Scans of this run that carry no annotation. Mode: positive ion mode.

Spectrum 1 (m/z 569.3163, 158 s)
m/z	Relative
569.3160	100
400.3817	13
455.7474	10
347.9653	10
468.7782	10
353.2274	9
173.1288	8
300.1651	8
566.9979	8
307.0353	8

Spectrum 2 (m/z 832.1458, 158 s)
m/z	Relative
211.1320	100
213.1390	18
644.0107	13
713.8690	11
207.1069	11
632.3398	11
567.9047	10
574.9351	10
743.3239	10
350.1483	10

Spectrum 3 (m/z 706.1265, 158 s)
m/z	Relative
644.0121	100
645.0133	30
455.7538	14
594.6334	10
703.8958	8
613.6609	6
110.0613	5
685.6764	5
648.6279	5
292.0989	5

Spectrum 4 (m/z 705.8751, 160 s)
m/z	Relative
644.0176	100
645.0042	23
308.9047	12
619.3104	11
631.6943	10
577.8452	9
391.2039	9
367.1469	8
404.8647	8
686.1271	8

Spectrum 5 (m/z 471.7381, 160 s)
m/z	Relative
132.1047	100
86.0990	77
245.1879	64
296.1565	39
324.1464	24
436.1818	22
397.1858	16
349.1599	15
383.7031	15
350.1533	14

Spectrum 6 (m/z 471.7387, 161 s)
m/z	Relative
86.0976	100
447.1156	41
297.1719	35
450.7243	31
454.1740	31
341.6506	28
295.0425	27
347.1424	27
363.9356	27
283.1330	26

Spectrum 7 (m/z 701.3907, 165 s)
m/z	Relative
644.0132	100
701.3943	37
602.0341	10
620.7957	8
645.0110	7
698.2059	7
603.0030	7
534.8192	6
648.3767	6
657.1133	6

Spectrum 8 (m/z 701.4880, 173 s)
m/z	Relative
644.0146	100
701.4928	63
643.9596	15
645.0189	12
294.9686	8
129.1037	7
316.8494	6
646.0404	6
463.0546	6
660.2834	6

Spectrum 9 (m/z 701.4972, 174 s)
m/z	Relative
644.0085	100
701.4977	25
645.0135	24
120.0838	7
640.1765	6
453.0207	6
641.0124	6
533.8135	5
582.0067	5
215.7683	5

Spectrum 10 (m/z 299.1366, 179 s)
m/z	Relative
299.1382	100
256.1555	15
212.1333	13
211.0820	11
155.0956	10
241.1440	10
198.9153	9
169.0820	8
271.1352	8
215.0769	8

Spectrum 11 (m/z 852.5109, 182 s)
m/z	Relative
852.5105	100
384.1054	10
710.8475	9
750.2200	7
202.0853	7
233.0675	6
732.0677	6
825.0697	6
310.1414	6
406.0732	6

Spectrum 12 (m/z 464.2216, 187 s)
m/z	Relative
464.2190	100
297.1225	28
288.1604	14
345.9252	8
178.8946	8
330.9062	8
384.0551	7
364.9995	6
238.1258	6
80.9497	6

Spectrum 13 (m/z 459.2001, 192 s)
m/z	Relative
283.1707	100
284.1729	64
142.9405	33
459.2026	28
265.1603	20
355.1049	12
400.9246	10
118.9932	9
196.0837	8
131.0353	7

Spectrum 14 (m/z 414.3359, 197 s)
m/z	Relative
414.3335	100
163.1534	6
313.9364	6
132.9707	5
411.2357	5
278.9087	4
317.0503	4
321.2587	4
328.9182	4
254.8209	3

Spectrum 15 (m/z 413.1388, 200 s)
m/z	Relative
142.9417	100
144.9345	14
413.1347	14
353.1374	8
237.0793	8
227.0487	8
180.9838	8
254.2005	8
295.8376	7
278.1364	7

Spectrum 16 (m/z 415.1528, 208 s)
m/z	Relative
142.9408	100
224.9329	16
415.1470	14
339.2704	12
201.1770	11
228.9265	11
354.1880	10
200.1528	10
372.1922	10
287.1417	10

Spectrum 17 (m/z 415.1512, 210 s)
m/z	Relative
142.9413	100
415.1532	23
255.2081	14
160.9559	11
381.3353	10
144.8492	9
119.0835	9
312.8125	9
387.6581	8
164.1106	8

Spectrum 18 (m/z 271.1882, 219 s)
m/z	Relative
271.1895	100
255.1569	9
269.1775	9
80.9538	8
157.0613	7
236.1753	7
130.0679	5
210.9688	4

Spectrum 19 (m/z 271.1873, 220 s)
m/z	Relative
271.1895	100
183.1006	6
135.1216	5
211.1231	4
193.0323	3

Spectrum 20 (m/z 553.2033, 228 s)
m/z	Relative
553.1996	100
377.1706	66
507.1857	15
378.1777	14
487.1832	11
400.1909	9
221.0094	8
379.1731	8
214.9887	8
193.0281	8

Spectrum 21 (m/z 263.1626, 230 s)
m/z	Relative
263.1620	100
238.9490	14
194.9980	11
84.9659	9
205.1154	5

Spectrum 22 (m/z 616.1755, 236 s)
m/z	Relative
616.1794	100
557.1680	41
601.1506	13
225.9265	12
558.4209	12
372.9512	11
558.1622	11
226.9736	11
170.9682	10
558.9815	9

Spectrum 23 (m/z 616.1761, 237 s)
m/z	Relative
616.1808	100
557.1587	25
558.1599	19
614.1876	14
498.1443	12
248.9115	9
90.9756	9
287.9414	9
436.7318	9
413.9709	8

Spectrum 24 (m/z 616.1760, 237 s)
m/z	Relative
616.1796	100
477.9847	18
557.1662	14
558.1525	12
614.1879	9
540.0227	7
267.9402	7
498.1457	6
245.9467	6
499.1560	6

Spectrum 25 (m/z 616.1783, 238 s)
m/z	Relative
616.1755	100
614.1857	12
557.1554	11
539.9998	10
614.2618	7
354.9659	6
455.9843	6
363.2510	6
248.9161	6
492.0877	5

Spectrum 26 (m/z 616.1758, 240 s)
m/z	Relative
616.1819	100
393.9645	18
540.0093	14
477.9785	13
288.9285	12
557.1576	12
613.3490	12
83.0239	11
487.0381	11
558.1767	11

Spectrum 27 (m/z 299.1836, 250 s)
m/z	Relative
299.1823	100
251.0167	9
121.1066	8
256.9370	6
182.0367	5
225.8905	5
238.1636	5
282.2786	5
153.0191	4

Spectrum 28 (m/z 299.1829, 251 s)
m/z	Relative
299.1849	100
253.1725	14
271.1419	14
211.0999	11
282.2335	10
264.1852	7
202.1561	7
252.2335	6
271.0210	6
162.9736	6

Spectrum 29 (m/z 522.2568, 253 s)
m/z	Relative
520.3397	100
184.0741	59
385.2737	47
461.2090	44
522.2599	38
104.1080	24
481.2245	19
502.3302	17
386.2826	13
167.9797	12

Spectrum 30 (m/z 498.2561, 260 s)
m/z	Relative
496.3423	100
184.0728	77
104.1089	25
490.9615	11
463.3526	10
421.3170	10
167.9755	7
404.2088	7
305.2108	7
432.9307	7

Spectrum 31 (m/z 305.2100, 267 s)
m/z	Relative
305.2072	100
282.8387	9
277.8689	9
148.8988	8
133.1000	7
205.1278	6

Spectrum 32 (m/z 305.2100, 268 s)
m/z	Relative
305.2093	100
212.2387	24
214.9514	13
137.9657	12
248.2059	11
225.8408	9
211.1446	6
223.1164	6

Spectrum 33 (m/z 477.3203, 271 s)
m/z	Relative
477.3153	100
339.2849	33
475.2981	30
324.0818	16
227.1325	12
255.0615	12
337.2803	12
358.1633	12
445.3249	11
362.9092	11

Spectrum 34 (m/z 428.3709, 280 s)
m/z	Relative
309.2769	100
426.2531	19
201.0607	17
309.1773	15
426.0423	13
310.2820	12
307.2741	12
308.1100	11
141.0796	10
226.9411	10

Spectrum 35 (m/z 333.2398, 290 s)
m/z	Relative
333.2387	100
129.0750	7
223.1161	6
291.0927	6
316.2269	5
315.2362	5
279.1756	5

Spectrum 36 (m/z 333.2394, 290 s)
m/z	Relative
333.2404	100
240.2698	11
295.0154	7
308.9059	6
189.1313	6
97.1012	5
117.0708	5
223.1756	5
209.0428	5
259.2064	4

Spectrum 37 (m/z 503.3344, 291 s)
m/z	Relative
503.3352	100
501.3410	20
139.1544	18
343.2637	16
311.2479	16
283.1859	15
219.0357	13
423.2111	12
323.6749	12
199.1715	11

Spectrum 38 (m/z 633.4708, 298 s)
m/z	Relative
633.4706	100
291.2059	12
613.4982	11
339.2581	11
621.9890	11
631.4438	10
258.1554	10
599.4050	10
453.1193	10
562.0684	9

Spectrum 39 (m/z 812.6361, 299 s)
m/z	Relative
184.0756	100
750.5121	11
224.8850	10
808.5934	9
125.0042	8
185.0740	8
675.2545	8
598.3943	7
699.0198	7
328.2760	7

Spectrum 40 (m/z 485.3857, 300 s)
m/z	Relative
281.2458	100
431.3462	99
483.3392	91
432.3513	76
405.3450	69
319.2619	67
179.1424	65
449.3749	58
423.3451	51
427.3019	51

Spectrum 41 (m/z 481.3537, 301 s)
m/z	Relative
481.3509	100
479.3648	26
339.2520	17
423.3443	12
429.3387	7
447.3529	6
419.3260	6
421.3689	5
169.1049	5
264.8345	5

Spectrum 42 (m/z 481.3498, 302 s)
m/z	Relative
481.3548	100
479.3717	18
339.2525	9
447.3449	9
389.0229	6
151.1115	5
448.2463	5
443.3564	5
178.8194	5
195.1260	5

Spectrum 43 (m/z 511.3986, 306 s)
m/z	Relative
509.3837	100
493.3909	23
511.4019	14
207.1800	12
509.3141	8
335.2966	8
339.2454	7
235.1730	7
349.3271	7
494.3987	6

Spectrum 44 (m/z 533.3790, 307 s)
m/z	Relative
533.3853	100
531.3633	65
531.3204	14
379.2158	13
518.3830	12
281.2453	11
148.1210	10
530.3712	9
299.2581	9
415.2323	9

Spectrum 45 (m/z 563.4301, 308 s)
m/z	Relative
563.4298	100
561.4139	66
282.2780	23
263.1214	21
560.3959	20
561.3542	18
324.2689	15
327.3378	14
546.3811	14
509.3308	12

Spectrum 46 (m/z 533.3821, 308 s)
m/z	Relative
533.3810	100
531.3657	44
339.2476	13
499.3752	13
201.1302	11
413.3055	10
405.3010	10
472.2393	10
501.3917	10
517.3774	9

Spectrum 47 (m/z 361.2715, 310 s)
m/z	Relative
361.2710	100
269.3051	7
201.0027	7
318.2482	5
306.6667	4
359.2952	4
244.8610	3
301.1402	3
343.3033	3
301.2055	3

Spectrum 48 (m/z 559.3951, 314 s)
m/z	Relative
559.3981	100
557.3816	31
339.2527	12
503.4000	7
557.3246	6
543.4137	6
340.2529	6
241.1775	5
223.1742	4
299.1173	4

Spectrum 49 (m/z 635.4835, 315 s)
m/z	Relative
635.4879	100
633.4677	97
339.2457	7
353.2303	7
632.4542	7
615.4734	6
475.3474	6
633.3363	5
594.3553	5
280.2433	5

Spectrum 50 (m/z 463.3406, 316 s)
m/z	Relative
463.3399	100
183.1005	66
247.1653	22
389.3350	18
461.3669	17
275.2036	16
239.1612	13
303.2292	12
431.3475	10
447.3538	10

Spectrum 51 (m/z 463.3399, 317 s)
m/z	Relative
463.3386	100
183.0998	64
239.1624	29
461.3572	27
461.3255	26
303.2313	24
247.1655	16
319.2780	15
321.2361	15
209.1178	15

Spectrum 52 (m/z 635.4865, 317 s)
m/z	Relative
635.4882	100
633.4674	42
595.3501	7
632.4634	7
633.3320	6
615.4693	5
365.2074	4
180.0407	4
217.0154	4
586.3553	4

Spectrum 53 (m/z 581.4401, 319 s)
m/z	Relative
581.4424	100
579.4236	30
359.2186	20
578.4251	13
561.4943	13
565.3846	11
111.1196	10
579.3497	9
80.9518	9
497.1235	9

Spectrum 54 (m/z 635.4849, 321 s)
m/z	Relative
635.4800	100
633.4709	93
632.4490	22
597.3466	16
570.3400	15
339.2605	13
595.3553	9
596.3629	8
633.3981	7
80.9518	7

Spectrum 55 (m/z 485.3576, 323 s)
m/z	Relative
485.3609	100
245.1531	12
209.1159	11
263.1606	11
483.2837	11
203.1283	8
428.3686	7
464.3816	7
446.3875	6
234.1181	5

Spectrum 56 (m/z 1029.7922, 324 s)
m/z	Relative
561.4128	100
562.4160	37
491.3678	29
563.4222	10
492.3755	7
559.3943	5
560.3989	4
583.3909	4
564.4293	4
521.4166	3

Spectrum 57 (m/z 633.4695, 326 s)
m/z	Relative
633.4707	100
631.4543	35
630.4410	4
588.3464	3
339.2531	3
595.3517	2
301.2088	2
613.4456	2
353.2242	2
319.2245	2

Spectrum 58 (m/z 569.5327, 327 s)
m/z	Relative
569.5371	100
566.4502	18
282.2796	16
567.4134	13
531.4482	13
566.5829	12
566.3723	12
535.3392	11
97.1041	11
525.3051	11

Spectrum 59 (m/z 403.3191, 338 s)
m/z	Relative
403.3203	100
147.1078	8
302.0260	6
401.3337	6
199.1492	6
83.0896	6
251.2148	6
179.1783	5
177.1263	5
184.0737	5

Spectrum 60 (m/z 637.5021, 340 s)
m/z	Relative
637.5035	100
635.4825	16
634.4761	7
355.2430	4
635.4223	3
339.2549	2
617.4986	1
283.2566	1
474.3638	1
411.3332	1

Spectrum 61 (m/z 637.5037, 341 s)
m/z	Relative
637.5038	100
635.4838	20
634.4732	12
635.4112	3
471.3507	2
574.4265	2
619.0827	2
541.2958	2
617.4677	2
360.2169	2

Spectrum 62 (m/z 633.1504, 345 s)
m/z	Relative
633.1512	100
631.4440	9
371.0950	6
355.0698	6
544.3334	5
357.0666	5
630.4761	5
631.3748	4
373.1020	4
331.0956	4

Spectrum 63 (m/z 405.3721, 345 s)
m/z	Relative
405.3738	100
403.3188	14
279.2306	12
293.2485	12
95.0837	10
403.3695	10
125.1342	8
151.1480	8
360.3050	7
265.2151	6

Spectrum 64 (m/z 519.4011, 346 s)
m/z	Relative
519.4017	100
239.1626	73
517.3811	21
303.2333	17
240.1645	13
237.1497	10
505.4197	7
361.3076	5
275.1994	5
293.1909	5

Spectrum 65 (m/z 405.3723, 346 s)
m/z	Relative
405.3720	100
403.3507	6
95.0895	6
110.1127	6
366.4098	5
343.3636	5
123.1193	5
155.1492	5
271.2545	5
174.1398	5

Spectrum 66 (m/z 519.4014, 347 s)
m/z	Relative
239.1617	100
519.4011	67
240.1671	18
303.2326	17
517.3829	13
505.4379	8
247.1746	8
304.2326	6
321.2382	6
237.1398	5

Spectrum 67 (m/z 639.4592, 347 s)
m/z	Relative
639.4560	100
359.2170	25
636.4852	12
637.5069	11
637.4429	10
140.0687	6
360.2198	5
306.0977	4
361.2285	4
324.1068	4

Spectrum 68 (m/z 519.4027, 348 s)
m/z	Relative
239.1612	100
519.4029	90
303.2301	19
240.1629	8
517.3829	6
321.2368	6
304.2396	5
517.4268	5
459.4178	4
517.2827	3

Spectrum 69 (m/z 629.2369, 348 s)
m/z	Relative
331.1031	100
343.1032	51
332.1084	27
629.2358	21
393.1991	18
223.0571	17
355.0735	11
337.1646	10
283.0981	10
295.1626	9

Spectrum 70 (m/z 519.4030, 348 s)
m/z	Relative
519.4024	100
239.1633	71
303.2293	16
517.3802	8
240.1674	7
505.4233	6
237.1433	5
304.2321	5
503.4041	4
155.1118	2

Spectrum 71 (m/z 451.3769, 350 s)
m/z	Relative
451.3785	100
449.2870	8
97.1026	7
431.3504	7
372.7176	7
182.8365	6
382.3634	6
449.3620	6
319.2585	5
425.9199	5

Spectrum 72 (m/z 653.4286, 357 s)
m/z	Relative
391.1986	100
653.4242	46
393.1947	35
373.1877	33
392.2031	19
389.1839	15
281.2475	10
394.1946	7
390.1841	6
395.2012	6

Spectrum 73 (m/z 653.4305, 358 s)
m/z	Relative
391.1990	100
393.1952	44
653.4288	37
373.1891	31
392.2021	22
281.2501	15
375.1825	13
374.1969	11
299.2661	10
389.1797	9

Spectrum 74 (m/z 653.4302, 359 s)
m/z	Relative
391.2005	100
653.4369	36
373.1901	23
393.1927	22
392.2024	19
375.1822	14
281.2454	12
394.1965	11
389.1804	10
299.2633	8

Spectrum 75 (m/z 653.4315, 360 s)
m/z	Relative
391.1997	100
653.4366	35
393.1968	29
392.2033	26
373.1905	19
281.2478	16
389.1819	14
375.1877	12
371.1732	11
299.2555	8

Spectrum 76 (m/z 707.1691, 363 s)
m/z	Relative
707.1684	100
373.0981	9
429.0853	4
431.0894	4
446.1172	4
371.1060	4
223.0660	3
356.0684	3
448.1222	3
447.1209	3

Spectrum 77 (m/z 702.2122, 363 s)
m/z	Relative
371.1052	100
355.0699	84
663.4550	46
445.1232	46
664.4568	37
429.0894	37
356.0728	33
223.0674	28
372.1016	25
297.0845	22

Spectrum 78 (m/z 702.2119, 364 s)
m/z	Relative
371.1001	100
663.4564	98
355.0689	81
445.1223	44
664.4582	34
429.0877	29
299.0667	28
372.1050	23
359.2189	21
285.0119	20

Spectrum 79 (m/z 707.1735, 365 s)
m/z	Relative
707.1696	100
646.4304	9
373.0950	8
641.4717	5
374.0901	4
372.1046	4
675.3954	4
355.0750	3
357.0750	3
621.4922	3

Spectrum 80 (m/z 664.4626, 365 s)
m/z	Relative
664.4666	100
625.4742	71
359.2071	59
624.4672	59
661.4344	47
361.2356	38
149.0460	34
469.3629	34
623.4666	32
661.4724	32

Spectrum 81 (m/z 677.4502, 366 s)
m/z	Relative
641.4730	100
361.2323	41
642.4825	37
362.2404	8
643.4885	8
639.4578	5
675.4982	4
395.1518	4
359.2154	4
633.3951	3

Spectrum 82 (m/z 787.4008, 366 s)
m/z	Relative
184.0744	100
619.4908	88
620.4984	42
663.4526	13
339.2495	11
621.5059	7
785.6470	6
340.2538	6
619.1155	5
622.4846	5

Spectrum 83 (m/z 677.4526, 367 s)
m/z	Relative
641.4734	100
361.2325	30
642.4775	29
643.4188	12
641.4235	8
643.4861	7
639.4530	6
362.2362	6
635.4066	6
675.3958	5

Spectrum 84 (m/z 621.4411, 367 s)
m/z	Relative
619.4919	100
339.2514	28
540.0074	8
621.4410	6
340.2518	6
618.4755	4
337.2365	3
477.9825	2
558.0197	2
341.2580	2

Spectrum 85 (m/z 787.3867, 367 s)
m/z	Relative
184.0753	100
619.4946	81
620.4905	34
339.2465	23
185.0775	16
621.4872	12
617.4901	9
663.4598	8
745.4038	6
642.4835	6

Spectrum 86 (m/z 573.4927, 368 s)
m/z	Relative
573.4999	100
559.4731	46
541.4555	22
405.3732	17
435.3521	15
571.4321	12
557.4595	11
558.4802	11
265.2253	9
571.3625	9

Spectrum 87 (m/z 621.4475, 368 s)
m/z	Relative
619.4907	100
339.2508	22
540.0065	7
621.4481	6
340.2568	5
618.4814	5
337.2347	4
558.0170	4
477.9932	3
475.9943	3

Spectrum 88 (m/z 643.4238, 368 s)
m/z	Relative
641.4742	100
361.2331	58
643.4321	36
362.2322	18
325.2114	11
641.4083	11
605.3615	9
640.4581	9
640.4114	8
352.2810	8

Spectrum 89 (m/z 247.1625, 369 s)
m/z	Relative
124.0889	100
125.0789	12
149.0883	7
148.0849	6
230.1364	5
199.9839	5
165.1162	4
189.1122	4

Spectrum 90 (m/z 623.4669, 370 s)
m/z	Relative
620.4912	100
621.5012	42
540.0043	27
623.4640	19
340.2528	16
339.2543	15
558.0185	13
621.4519	13
477.9924	12
393.9697	10

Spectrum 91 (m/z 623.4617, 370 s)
m/z	Relative
620.4950	100
540.0059	37
621.4987	21
621.4537	14
623.4570	14
477.9938	14
339.2481	10
619.4933	10
340.2589	10
621.9273	8

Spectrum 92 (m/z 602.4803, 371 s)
m/z	Relative
599.4643	100
600.4685	95
602.4865	74
321.2430	15
600.3238	11
600.3574	10
319.2301	10
477.8149	9
281.1475	9
107.9534	9

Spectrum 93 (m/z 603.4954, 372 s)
m/z	Relative
601.4796	100
603.4991	22
600.4711	16
343.2288	9
281.2575	9
549.4810	5
565.5082	5
600.8724	5
600.5367	5
139.1148	5

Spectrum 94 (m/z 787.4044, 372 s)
m/z	Relative
184.0748	100
619.4904	77
620.4988	47
621.4979	16
339.2494	10
621.4385	9
219.1809	8
749.4039	7
644.4315	7
181.1653	5

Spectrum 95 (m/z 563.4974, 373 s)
m/z	Relative
560.5164	100
561.4915	79
527.4695	14
543.4782	13
545.4857	13
561.4235	9
327.3380	9
546.5057	9
547.5075	9
343.3293	8

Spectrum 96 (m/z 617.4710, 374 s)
m/z	Relative
339.2501	100
617.4779	66
337.2361	29
340.2549	18
615.5828	14
540.0056	9
558.0155	8
269.9337	8
614.4632	7
243.9382	6

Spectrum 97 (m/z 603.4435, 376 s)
m/z	Relative
601.4820	100
603.4378	13
600.4644	12
267.1309	10
184.8891	10
569.4140	9
325.2081	8
391.3160	8
465.7105	8
491.2424	7

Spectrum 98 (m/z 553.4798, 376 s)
m/z	Relative
550.6321	100
551.6349	53
489.4579	21
517.4640	11
537.4833	7
499.4417	7
551.5611	6
313.0198	6
535.4663	6
497.4276	5

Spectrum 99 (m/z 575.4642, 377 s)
m/z	Relative
575.4634	100
573.4888	44
561.4894	23
543.4723	21
261.2239	11
151.1528	11
196.9818	9
534.5025	9
197.1919	9
311.3250	9

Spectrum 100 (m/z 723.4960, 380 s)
m/z	Relative
685.4373	100
686.4422	25
663.4534	15
607.3937	9
687.4440	9
551.3237	5
495.2760	4
163.1485	3
685.6007	2
721.5932	2

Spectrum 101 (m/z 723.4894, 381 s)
m/z	Relative
685.4359	100
686.4421	33
663.4529	11
664.4597	8
607.3935	7
551.3284	6
687.4501	5
439.1933	5
495.2802	3
608.4174	3

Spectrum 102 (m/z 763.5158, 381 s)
m/z	Relative
101.0724	100
184.0748	48
599.4515	17
626.4405	16
643.4314	12
646.4545	10
285.0492	9
761.5092	9
175.1477	9
102.0754	8

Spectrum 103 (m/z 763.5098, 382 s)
m/z	Relative
101.0721	100
184.0737	45
599.4619	13
760.5960	13
185.0757	10
338.9599	10
645.4355	10
346.0789	8
607.3951	8
189.0943	8

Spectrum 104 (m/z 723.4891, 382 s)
m/z	Relative
685.4357	100
686.4411	30
663.4561	21
607.3967	7
495.2626	5
551.3285	4
439.2021	4
664.4673	3
687.4359	2
665.4604	2

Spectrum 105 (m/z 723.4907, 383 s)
m/z	Relative
685.4384	100
686.4419	30
663.4551	15
607.3915	10
664.4582	9
495.2600	7
665.4618	5
687.4535	5
608.3877	5
551.3381	4

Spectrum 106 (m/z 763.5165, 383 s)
m/z	Relative
101.0721	100
184.0756	55
643.4354	23
645.4387	18
646.4473	16
761.5785	15
111.0753	14
601.4724	13
647.4432	13
599.4647	12

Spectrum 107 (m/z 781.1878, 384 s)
m/z	Relative
781.1892	100
371.1060	17
184.0729	11
355.0603	10
373.1027	9
372.1017	8
117.0669	7
431.0850	7
505.0964	7
357.0657	7

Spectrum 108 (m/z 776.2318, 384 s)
m/z	Relative
371.0991	100
355.0710	91
299.0666	79
445.1192	72
356.0747	52
429.0836	47
373.0958	34
357.0623	32
446.1234	31
372.1059	30

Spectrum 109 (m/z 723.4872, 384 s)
m/z	Relative
685.4346	100
686.4412	37
663.4579	19
607.3876	9
664.4642	7
495.2612	6
687.4376	6
551.3231	6
608.3969	5
439.2045	4

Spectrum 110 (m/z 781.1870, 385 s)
m/z	Relative
781.1888	100
372.1059	9
371.1025	7
184.0748	7
357.0698	7
355.0708	6
373.1004	6
356.0727	5
429.0862	4
374.1089	3

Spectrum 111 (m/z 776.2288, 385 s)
m/z	Relative
371.1011	100
355.0691	66
297.0813	40
429.0893	36
359.0279	36
356.0691	35
445.1185	35
299.0610	29
223.0637	28
430.0896	26

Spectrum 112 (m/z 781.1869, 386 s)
m/z	Relative
781.1871	100
373.0977	14
371.1038	11
372.1076	10
356.0713	8
223.0630	7
224.0629	6
446.1195	5
447.1201	5
124.0899	5

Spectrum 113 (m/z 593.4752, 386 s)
m/z	Relative
593.4808	100
310.3150	36
317.2085	31
279.2350	25
311.3155	19
309.3250	15
299.2661	15
327.3331	14
433.2947	13
339.2507	12

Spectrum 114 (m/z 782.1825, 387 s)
m/z	Relative
782.1911	100
184.0746	35
495.2589	13
447.1087	12
619.4943	11
362.2451	9
604.9617	9
569.9932	8
746.5171	8
779.5392	8

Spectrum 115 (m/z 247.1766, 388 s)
m/z	Relative
124.0887	100
125.0903	11
80.9510	10
148.0873	7
218.1061	6
165.0771	6
236.2607	5
189.1111	4

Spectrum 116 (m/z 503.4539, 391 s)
m/z	Relative
503.4565	100
501.3742	16
80.9488	14
486.4237	13
252.9159	12
290.7700	11
300.8002	10
135.0063	10
372.1038	10
148.9324	9

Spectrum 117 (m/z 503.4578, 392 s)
m/z	Relative
503.4546	100
501.3729	24
165.9255	21
192.9449	16
387.9970	15
284.8109	13
136.0506	12
216.9287	12
442.2510	12
501.2341	12

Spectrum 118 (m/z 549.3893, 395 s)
m/z	Relative
190.9045	100
298.3474	69
547.4811	61
201.0181	54
381.3152	49
175.1265	45
191.9115	45
138.0566	44
306.8599	40
485.3878	40

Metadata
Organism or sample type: Homo sapiens
Mass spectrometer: maXis
Preparation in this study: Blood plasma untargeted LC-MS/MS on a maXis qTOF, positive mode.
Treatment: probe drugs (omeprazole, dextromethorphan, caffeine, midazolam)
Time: 480 min after dosing
Material: blood plasma
Method: LC-MS/MS positive mode maXis
Clinical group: after antibiotics
Data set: INN - Drug Metabolism Blood
Keywords: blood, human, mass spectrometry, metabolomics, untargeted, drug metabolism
